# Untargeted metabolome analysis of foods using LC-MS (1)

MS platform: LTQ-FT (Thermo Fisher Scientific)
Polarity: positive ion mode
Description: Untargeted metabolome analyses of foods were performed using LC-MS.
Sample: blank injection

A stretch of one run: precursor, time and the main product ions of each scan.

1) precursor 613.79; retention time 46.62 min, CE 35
strong (>30%): 336.37 406.58 595.20 596.01
medium (5-30%): 497.33

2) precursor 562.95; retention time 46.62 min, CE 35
strong (>30%): 500.96 516.99
medium (5-30%): 280.48 513.23 544.86 548.93

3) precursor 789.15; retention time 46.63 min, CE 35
strong (>30%): 659.07 771.09
medium (5-30%): 364.08

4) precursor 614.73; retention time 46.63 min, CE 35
strong (>30%): 283.22 596.55 597.75
medium (5-30%): 291.75 338.95 452.43 481.29 517.89 615.12

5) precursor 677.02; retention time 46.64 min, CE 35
strong (>30%): 353.43 446.12 630.69 659.24 673.53
medium (5-30%): 503.31 612.87 648.96 672.76

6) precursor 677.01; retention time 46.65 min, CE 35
strong (>30%): 399.42 520.98 567.01 641.55

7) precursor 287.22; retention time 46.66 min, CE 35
strong (>30%): 213.00 221.29 230.49 269.01

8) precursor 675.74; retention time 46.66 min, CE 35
strong (>30%): 629.07 634.73 658.61
medium (5-30%): 675.63

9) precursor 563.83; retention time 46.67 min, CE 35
strong (>30%): 254.87 427.16 547.23 550.23
medium (5-30%): 313.44

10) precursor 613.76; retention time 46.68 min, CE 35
strong (>30%): 353.20 396.19 455.17 578.36 591.09 596.07 599.14
medium (5-30%): 596.74

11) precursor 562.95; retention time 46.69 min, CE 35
strong (>30%): 509.19

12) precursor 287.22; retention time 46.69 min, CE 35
strong (>30%): 101.10 269.09
medium (5-30%): 109.35 149.01 157.29 175.29 222.89 228.24 246.10 270.41

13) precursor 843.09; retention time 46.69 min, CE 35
strong (>30%): 645.32 807.16 824.52 842.77
medium (5-30%): 372.64 700.57

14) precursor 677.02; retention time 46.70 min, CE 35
strong (>30%): 287.14 519.40 547.52 595.28 649.04 658.73
medium (5-30%): 334.02 481.35 554.38

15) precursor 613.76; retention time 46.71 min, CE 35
strong (>30%): 332.84 356.09 412.89 451.70 548.46 572.93

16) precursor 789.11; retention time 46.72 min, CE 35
strong (>30%): 637.54 785.55

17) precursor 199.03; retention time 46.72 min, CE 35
strong (>30%): 82.93 111.00 125.20 154.04 157.94 181.13
medium (5-30%): 72.07 122.94 151.12 163.36

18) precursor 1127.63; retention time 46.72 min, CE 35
strong (>30%): 1127.19

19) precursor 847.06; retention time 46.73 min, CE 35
strong (>30%): 774.86 822.65

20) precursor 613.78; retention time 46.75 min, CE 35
strong (>30%): 343.23 400.14 595.50
medium (5-30%): 529.01 569.62 577.47

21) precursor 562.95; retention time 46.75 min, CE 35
strong (>30%): 374.02 401.02 422.12 437.18 454.48 503.86 517.09 519.83 545.75
medium (5-30%): 527.02

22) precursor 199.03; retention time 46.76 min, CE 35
strong (>30%): 157.94
medium (5-30%): 72.18 96.62 110.85 114.22 123.18 135.15 139.15 155.18 180.95

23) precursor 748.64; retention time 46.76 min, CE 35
strong (>30%): 544.40 593.19 740.10
medium (5-30%): 534.86 703.04

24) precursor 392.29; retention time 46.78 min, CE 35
strong (>30%): 148.91 150.04 167.74 279.99 343.33 375.05 383.22
medium (5-30%): 167.07 261.48 329.16

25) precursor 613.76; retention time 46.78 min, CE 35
strong (>30%): 267.36 331.21 473.11 540.16 567.45 574.26 579.12 585.99 596.11
medium (5-30%): 577.30

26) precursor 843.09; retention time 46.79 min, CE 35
strong (>30%): 697.44 843.35
medium (5-30%): 511.32 825.70

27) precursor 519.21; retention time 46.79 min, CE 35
strong (>30%): 312.93 347.18 490.79 500.99 503.17 509.99
medium (5-30%): 255.60 289.12 462.73 475.19

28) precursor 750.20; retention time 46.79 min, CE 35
strong (>30%): 550.14

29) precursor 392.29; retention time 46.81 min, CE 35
strong (>30%): 149.01 150.00 261.48 329.14
medium (5-30%): 167.02 216.80 260.38 279.71 345.88 351.21

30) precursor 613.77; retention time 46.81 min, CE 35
strong (>30%): 467.06 470.02 515.30 551.15 558.72 572.99 579.08 591.45 595.19
medium (5-30%): 596.02
